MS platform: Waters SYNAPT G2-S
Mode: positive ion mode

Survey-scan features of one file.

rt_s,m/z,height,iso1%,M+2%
694,204.122,1.5e2,-,-
699,661.456,1.6e3,36,-
699,335.121,1.1e3,25,-
699,640.434,8.6e2,-,-
699,771.602,5.7e2,64,-
699,420.881,4.9e2,-,-
699,289.152,4.8e2,-,-
699,139.085,3.6e2,-,-
699,263.160,3.5e2,-,-
699,325.193,3.1e2,-,-
699,279.185,2.9e2,-,-
699,299.179,2.6e2,-,-
699,345.184,2.4e2,-,-
699,175.096,2.3e2,-,-
699,253.138,2.0e2,-,-
699,175.084,2.0e2,-,-
699,126.084,1.9e2,-,-
699,389.244,1.2e2,-,-
702,108.080,7.5e2,-,-
702,185.113,6.9e2,-,-
702,139.096,4.8e2,-,-
702,366.135,4.4e2,-,-
702,176.116,4.0e2,-,-
702,161.106,3.0e2,-,-
702,302.141,2.9e2,-,-
702,262.110,2.6e2,-,-
702,271.112,2.3e2,-,-
702,413.317,1.9e2,-,-
702,295.147,1.7e2,-,-
702,175.034,1.7e2,-,-
702,192.111,1.7e2,-,-
702,171.118,1.5e2,-,-
707,355.148,5.9e2,-,-
707,259.114,2.8e2,-,-
707,684.197,2.4e2,-,-
707,206.189,2.2e2,-,-
707,556.851,2.1e2,-,-
707,141.065,1.8e2,-,-
710,122.095,2.0e3,12,-
710,245.097,8.8e2,-,-
710,243.081,2.5e2,-,-
710,327.245,2.4e2,-,-
710,291.189,2.1e2,-,-
710,180.064,2.0e2,-,-
710,127.085,1.9e2,-,-
710,551.624,1.5e2,-,-
715,137.106,7.5e2,-,-
715,469.323,5.4e2,-,-
715,317.132,4.9e2,-,-
715,144.079,4.7e2,-,-
715,329.189,3.2e2,-,-
715,261.141,2.9e2,-,-
715,359.200,2.7e2,-,-
715,192.136,2.5e2,-,-
715,120.080,2.4e2,-,-
715,338.340,1.9e2,-,-
715,181.107,1.6e2,-,-
715,293.204,1.6e2,-,-
715,773.611,1.6e2,-,-
715,202.131,1.6e2,-,-
715,145.104,1.6e2,-,-
719,123.091,1.3e3,-,-
719,103.074,3.6e2,-,-
719,200.861,3.1e2,-,-
719,669.961,3.0e2,-,-
719,368.865,2.7e2,-,-
719,326.374,2.1e2,-,-
719,138.054,2.0e2,-,-
719,427.239,1.8e2,-,-
719,284.329,1.7e2,-,-
719,182.190,1.6e2,-,-
722,125.106,4.9e2,-,-
722,255.116,4.3e2,-,-
722,126.065,2.5e2,-,-
722,161.017,2.4e2,-,-
722,219.108,2.0e2,-,-
722,272.154,1.9e2,-,-
722,273.087,1.8e2,-,-
722,176.107,1.8e2,-,-
722,101.070,1.5e2,-,-
722,173.105,1.4e2,-,-
722,200.141,1.2e2,-,-
727,187.092,6.4e2,-,-
727,666.976,3.6e2,-,-
727,153.101,3.3e2,-,-
727,167.116,2.6e2,-,-
727,188.115,2.4e2,-,-
727,314.234,1.4e2,-,-
730,265.138,3.0e2,-,-
730,273.127,2.4e2,-,-
730,155.117,2.0e2,-,-
730,307.145,1.7e2,-,-
730,100.076,1.6e2,-,-
735,366.139,4.5e2,-,-
735,280.094,3.5e2,-,-
735,190.132,2.4e2,-,-
735,257.095,2.0e2,-,-
735,299.144,1.6e2,-,-
735,217.141,1.4e2,-,-
735,154.097,1.2e2,-,-
738,136.111,7.5e2,-,-
738,162.101,6.5e2,-,-
738,325.267,3.2e2,-,-
738,259.150,2.7e2,-,-
738,259.091,2.5e2,-,-
738,342.867,1.6e2,-,-
738,551.647,1.5e2,-,-
743,631.106,5.7e2,-,-
743,551.314,3.4e2,-,-
743,180.111,3.1e2,-,-
743,232.144,2.1e2,-,-
746,317.119,4.4e2,-,-
746,698.476,3.5e2,-,-
746,133.075,2.5e2,-,-
746,442.294,2.3e2,-,-
746,217.118,2.2e2,-,-
746,179.127,1.8e2,-,-
746,355.068,1.7e2,-,-
746,360.358,1.6e2,-,-
746,585.622,1.5e2,-,-
750,221.112,3.6e2,-,-
750,304.296,2.7e2,-,-
750,221.160,2.6e2,-,-
750,249.108,2.5e2,-,-
750,272.151,2.5e2,-,-
750,152.106,2.3e2,-,-
750,399.245,2.1e2,-,-
750,208.129,1.7e2,-,-
750,276.193,1.4e2,-,-
754,467.198,1.1e3,18,-
754,227.123,4.7e2,-,-
754,299.106,3.0e2,-,-
754,277.100,2.8e2,-,-
754,712.352,2.7e2,-,-
754,178.096,1.5e2,-,-
754,189.048,1.4e2,-,-
758,399.173,4.7e2,-,-
758,107.059,4.0e2,-,-
758,325.193,2.4e2,-,-
758,261.144,2.3e2,-,-
758,269.131,1.4e2,-,-
762,335.121,9.3e2,30,-
762,337.101,8.7e2,-,-
762,166.096,7.6e2,-,-
762,354.281,7.0e2,-,-
762,109.075,6.3e2,-,-
762,366.135,5.1e2,-,-
762,163.099,5.0e2,-,-
762,235.128,3.3e2,-,-
762,123.099,3.0e2,-,-
762,259.147,2.2e2,-,-
762,605.544,2.2e2,-,-
762,200.235,2.1e2,-,-
762,181.108,2.1e2,-,-
762,214.251,1.8e2,-,-
762,162.126,1.4e2,-,-
766,371.158,2.0e3,25,-
766,261.107,1.4e3,-,-
766,301.137,9.3e2,-,-
766,279.189,5.1e2,-,-
766,255.118,4.6e2,-,-
766,224.027,4.2e2,-,-
766,251.123,3.6e2,-,-
766,178.132,2.9e2,-,-
766,214.108,2.8e2,-,-
766,221.163,2.8e2,-,-
766,184.110,2.6e2,-,-
766,361.240,2.5e2,-,-
766,631.562,2.5e2,-,-
766,326.373,2.5e2,-,-
766,258.137,2.3e2,-,-
766,256.260,1.7e2,-,-
766,208.142,1.7e2,-,-
766,293.132,1.5e2,-,-
770,215.086,7.2e2,-,-
770,233.075,6.3e2,-,-
770,705.124,5.4e2,-,-
770,123.939,4.9e2,-,-
770,307.184,3.3e2,-,-
770,172.150,2.6e2,-,-
770,689.523,2.5e2,-,-
770,175.121,2.3e2,-,-
770,160.085,1.9e2,-,-
770,342.267,1.3e2,-,-
774,285.127,4.7e2,-,-
774,375.210,3.1e2,-,-
774,277.176,2.9e2,-,-
774,122.070,2.5e2,-,-
774,321.198,2.1e2,-,-
774,277.137,2.0e2,-,-
774,249.178,1.8e2,-,-
774,159.099,1.5e2,-,-
777,174.126,1.1e3,-,-
777,111.091,6.9e2,-,-
777,302.075,3.0e2,-,-
777,273.125,2.5e2,-,-
777,361.144,2.5e2,-,-
777,257.098,2.3e2,-,-
777,178.158,2.2e2,-,-
777,604.532,1.4e2,-,-
782,663.444,2.1e3,-,-
782,343.171,3.2e2,-,-
782,249.145,2.2e2,-,-
782,241.101,2.2e2,-,-
782,252.194,1.8e2,-,-
785,313.159,3.9e2,-,-
785,405.169,2.6e2,-,-
785,155.152,2.0e2,-,-
790,102.126,1.6e3,-,-
790,315.174,9.2e2,-,-
790,339.153,8.6e2,-,-
790,341.262,6.5e2,-,-
790,178.120,6.2e2,-,-
790,242.845,3.4e2,-,-
790,165.137,3.3e2,-,-
790,239.084,3.2e2,-,-
790,329.152,2.8e2,-,-
790,136.075,2.2e2,-,-
793,144.981,2.0e3,-,-
793,184.887,1.7e3,-,-
793,105.953,1.5e3,-,-
793,107.966,1.5e3,-,-
793,360.239,1.1e3,-,-
793,128.142,1.1e3,-,-
793,110.070,9.4e2,-,-
793,146.979,8.1e2,-,-
793,125.089,7.7e2,-,-
793,331.205,7.6e2,-,-
793,437.869,7.2e2,-,-
793,385.285,5.6e2,-,-
793,185.111,5.2e2,-,-
793,393.292,4.4e2,-,-
793,220.110,3.6e2,-,-
793,151.096,3.5e2,-,-
793,429.312,2.8e2,-,-
798,106.949,2.1e3,-,-
798,271.163,1.9e3,-,-
798,213.108,1.5e3,-,-
798,148.085,1.4e3,-,-
798,234.890,1.0e3,-,-
798,231.121,9.9e2,-,-
798,163.096,6.5e2,-,-
798,179.116,4.0e2,-,-
798,134.095,3.3e2,-,-
798,152.080,2.4e2,-,-
802,140.067,2.1e3,-,-
802,189.112,2.0e3,-,-
802,165.112,1.9e3,-,-
802,100.075,2.1e2,-,-
805,112.966,1.7e3,-,-
805,137.963,1.3e3,-,-
805,121.956,1.2e3,-,-
805,133.062,9.2e2,-,-
805,156.888,8.5e2,-,-
805,114.956,6.1e2,-,-
805,140.960,6.0e2,-,-
805,138.971,4.9e2,-,-
805,140.983,4.2e2,-,-
805,197.913,3.9e2,-,-
810,108.961,1.3e3,-,-
810,122.963,1.0e3,-,-
810,184.883,4.2e2,-,-
810,138.963,3.9e2,-,-
810,125.962,3.8e2,-,-
810,150.934,2.6e2,-,-
813,109.968,9.6e2,-,-
813,230.888,8.9e2,-,-
813,114.961,5.4e2,-,-
813,104.008,2.6e2,-,-
813,118.063,2.6e2,-,-
818,111.967,8.8e2,-,-
818,127.978,3.6e2,-,-
818,115.978,3.3e2,-,-
818,158.001,3.3e2,-,-
821,116.974,1.3e3,-,-
821,201.885,1.1e3,-,-
821,279.861,7.2e2,-,-
821,150.913,4.9e2,-,-
821,160.962,4.5e2,-,-
826,130.965,1.8e3,-,-
826,208.941,1.8e3,-,-
826,142.965,1.6e3,-,-
826,172.975,1.3e3,-,-
826,131.949,1.2e3,-,-
826,124.954,8.1e2,-,-
826,303.879,5.9e2,-,-
826,222.958,5.6e2,-,-
826,201.954,5.2e2,-,-
826,149.905,5.1e2,-,-
826,191.929,4.6e2,-,-
826,234.860,4.5e2,-,-
826,188.934,3.1e2,-,-
826,197.899,2.9e2,-,-
826,183.954,2.6e2,-,-
826,250.952,2.6e2,-,-
829,158.960,1.9e3,-,-
829,181.931,1.1e3,-,-
829,196.909,1.0e3,-,-
829,192.946,1.0e3,-,-
829,247.890,8.2e2,-,-
829,307.856,7.0e2,-,-
829,275.884,6.1e2,-,-
829,135.991,5.7e2,-,-
829,219.926,4.7e2,-,-
829,145.928,4.4e2,-,-
829,392.810,4.2e2,-,-
829,411.751,3.9e2,-,-
829,322.884,3.8e2,-,-
829,169.931,2.2e2,-,-
833,287.095,6.9e2,-,-
833,276.880,5.6e2,-,-
833,177.900,4.7e2,-,-
833,219.895,4.5e2,-,-
833,177.964,3.7e2,-,-
833,166.957,3.4e2,-,-
833,217.859,2.4e2,-,-
833,193.129,2.2e2,-,-
833,124.974,1.9e2,-,-
833,295.835,1.8e2,-,-
833,251.957,1.3e2,-,-
838,193.915,6.2e2,-,-
838,173.981,5.8e2,-,-
838,156.963,3.3e2,-,-
838,261.916,2.8e2,-,-
838,142.929,2.7e2,-,-
838,155.960,2.3e2,-,-
838,185.891,2.1e2,-,-
841,194.926,6.0e2,-,-
841,181.068,4.0e2,-,-
841,222.956,3.8e2,-,-
841,192.937,3.8e2,-,-
841,149.925,3.4e2,-,-
841,234.940,2.9e2,-,-
841,186.954,2.3e2,-,-
841,145.103,2.1e2,-,-
841,386.894,1.9e2,-,-
846,236.936,2.0e3,-,-
846,112.955,1.9e3,-,-
846,191.938,1.7e3,-,-
846,167.915,1.6e3,-,-
846,250.897,1.0e3,-,-
846,262.854,7.2e2,-,-
846,227.881,5.0e2,-,-
846,243.895,2.8e2,-,-
846,173.928,2.6e2,-,-
846,210.939,2.4e2,-,-
846,115.938,1.7e2,-,-
846,227.947,1.6e2,-,-
846,412.757,1.3e2,-,-
849,245.891,1.9e3,-,-
849,286.918,7.1e2,-,-
849,255.877,4.8e2,-,-
849,197.906,4.2e2,-,-
849,385.835,2.9e2,-,-
849,178.908,2.2e2,-,-
849,339.826,2.0e2,-,-
849,310.933,1.9e2,-,-
849,220.920,1.5e2,-,-
849,321.888,1.3e2,-,-
849,233.911,1.1e2,-,-
849,190.951,1.0e2,-,-
854,138.987,4.2e2,-,-
854,113.951,2.1e2,-,-
854,138.970,1.8e2,-,-
857,115.965,7.6e2,-,-
857,270.903,2.6e2,-,-
857,124.976,2.1e2,-,-
857,207.942,1.8e2,-,-
857,271.903,1.5e2,-,-
857,329.842,1.5e2,-,-
857,429.233,1.5e2,-,-
860,210.934,2.6e2,-,-
865,229.152,3.3e2,-,-
865,282.219,2.6e2,-,-
865,288.099,1.8e2,-,-
865,131.984,1.2e2,-,-
865,264.933,1.2e2,-,-
865,163.038,1.1e2,-,-
868,213.921,5.6e2,-,-
868,210.928,2.7e2,-,-
868,212.937,1.5e2,-,-
873,247.885,4.8e2,-,-
873,126.089,9.1e1,-,-
877,263.896,1.1e2,-,-
881,153.910,3.2e2,-,-
885,229.152,3.5e2,-,-
